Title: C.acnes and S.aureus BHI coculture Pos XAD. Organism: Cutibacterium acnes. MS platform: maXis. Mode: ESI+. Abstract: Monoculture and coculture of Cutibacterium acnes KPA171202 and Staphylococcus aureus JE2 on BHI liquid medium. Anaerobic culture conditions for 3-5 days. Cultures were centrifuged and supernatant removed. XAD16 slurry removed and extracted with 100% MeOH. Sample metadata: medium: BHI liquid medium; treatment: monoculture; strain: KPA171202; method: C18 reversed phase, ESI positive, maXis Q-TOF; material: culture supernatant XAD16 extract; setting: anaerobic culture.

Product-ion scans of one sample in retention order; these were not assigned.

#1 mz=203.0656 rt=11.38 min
203.0645 100
138.0574 11
188.0390 11
159.0956 9
185.1418 7
164.0481 6
140.1004 6
143.0802 6
188.0107 5

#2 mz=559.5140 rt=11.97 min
559.5153 100
192.0665 8
557.4424 7
132.9876 6
203.0342 6
288.0905 6
471.1805 6
140.0778 6
557.2460 5
253.0133 5

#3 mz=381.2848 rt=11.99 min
381.2831 100
336.2243 54
291.1690 30
234.1132 27
112.0772 23
279.1677 21
265.1544 18
178.0854 17
337.2234 17
263.1403 17
236.1319 15
292.1678 14
175.0382 13
180.1002 12
178.1247 10
176.0667 10
226.1629 10
206.1203 9
164.9933 8
250.1400 8
352.2544 8
225.1612 7
281.1760 6
334.1737 6
210.1133 6
313.0670 6
340.2012 6
124.0827 6
323.2106 5

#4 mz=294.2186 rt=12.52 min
249.1600 100
221.1617 33
294.2145 30
247.1439 29
137.0719 22
125.0697 15
193.1370 15
250.1605 14
110.1014 13
292.1964 12
254.2834 12
193.0982 12
192.1193 10
222.1649 8
165.0015 8
137.0426 7
248.1449 7
251.0310 7
221.1221 7
179.0674 6
249.1147 6
183.1504 6
165.1453 5
182.1265 5
219.1193 5

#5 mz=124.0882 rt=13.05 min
124.0888 100
107.0618 12
108.0849 7
121.0909 6
105.0694 4

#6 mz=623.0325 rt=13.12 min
540.0045 100
623.0312 90
477.9853 34
558.0170 29
475.9922 22
393.9703 22
455.9868 17
415.9739 11
413.9773 10
331.9545 9
541.0125 9
351.9613 6
457.9860 6
289.9446 5
478.9914 5
291.9388 5
395.9665 5
576.2246 4
290.9242 4
353.9598 4
373.9604 4

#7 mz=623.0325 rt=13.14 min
623.0314 100
540.0054 83
477.9889 41
558.0159 31
475.9930 19
393.9707 18
455.9862 18
331.9523 12
413.9765 12
415.9739 11
541.0087 10
351.9616 9
457.9809 6
289.9454 6
559.0162 5
395.9652 5
291.9418 5
353.9563 5
478.9887 4
476.9984 4
269.9362 4
373.9640 4
329.9582 4
411.9769 3
287.9473 3

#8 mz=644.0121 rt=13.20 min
554.2441 100
644.0131 40
555.2482 31
572.2501 10
462.2672 8
556.2469 7
554.1844 5
208.0604 5
573.2526 4

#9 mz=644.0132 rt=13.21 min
554.2443 100
572.2590 28
555.2501 20
644.0110 14
573.2649 7
556.2409 7
284.1235 6
211.1442 6
622.0244 6
229.1566 5
462.2653 5
266.1413 5
558.2543 5
126.0179 5
500.2016 4
553.2363 4
126.0592 4
302.1658 4
226.1143 4

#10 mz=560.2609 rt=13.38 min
560.2626 100
554.2482 21
558.2409 20
555.2508 10
337.2508 9
557.2367 9
516.1910 8
229.1567 7
534.1991 7
517.1867 6
195.0777 5
540.2322 5
506.2319 5
524.2370 5
242.0042 5
460.6702 5
552.1919 5
170.0583 5
550.1979 4
211.1458 4
418.0214 4
339.2028 4
462.2587 4
285.1124 4
136.0799 4
360.1892 4
436.0869 4
263.0873 4
522.2413 4
536.2424 4
408.9855 4
258.1531 4
489.4202 4
397.1795 4
510.8602 4
209.1374 3

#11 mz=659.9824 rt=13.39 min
570.2161 100
571.2275 25
554.2496 25
186.1235 17
230.1115 15
552.2072 13
553.2212 13
560.2510 12
534.1890 11
555.2672 11
231.0991 9
229.1558 9
245.1149 8
462.2679 8
622.0344 8
462.2928 7
281.1204 7
532.7528 7
568.2133 7
107.0913 7
556.2325 7
569.2362 7
599.3351 7
338.2623 6
533.1793 6
516.1797 6
528.0284 6
102.0580 6
572.2369 6
147.0765 6
275.1126 6
568.2739 6
300.1523 6
298.1166 5
155.1204 5
219.0351 5

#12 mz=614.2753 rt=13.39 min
554.2433 100
516.1929 56
517.1884 55
534.1996 37
572.2205 37
535.1954 37
462.2702 34
572.2542 30
555.2409 29
518.1765 26
536.2013 26
570.2122 22
574.2104 22
571.2167 19
463.2764 18
337.2463 17
552.2139 13
556.2415 12
573.2592 11
573.2172 10
537.2039 9
575.2046 9
480.2744 9
514.1699 9
538.1939 9
136.0639 8
553.1971 8
590.2399 8
464.2808 8
556.2013 7
128.0259 7
140.0699 7
429.2003 7
328.1124 7
433.1862 7
462.2089 7
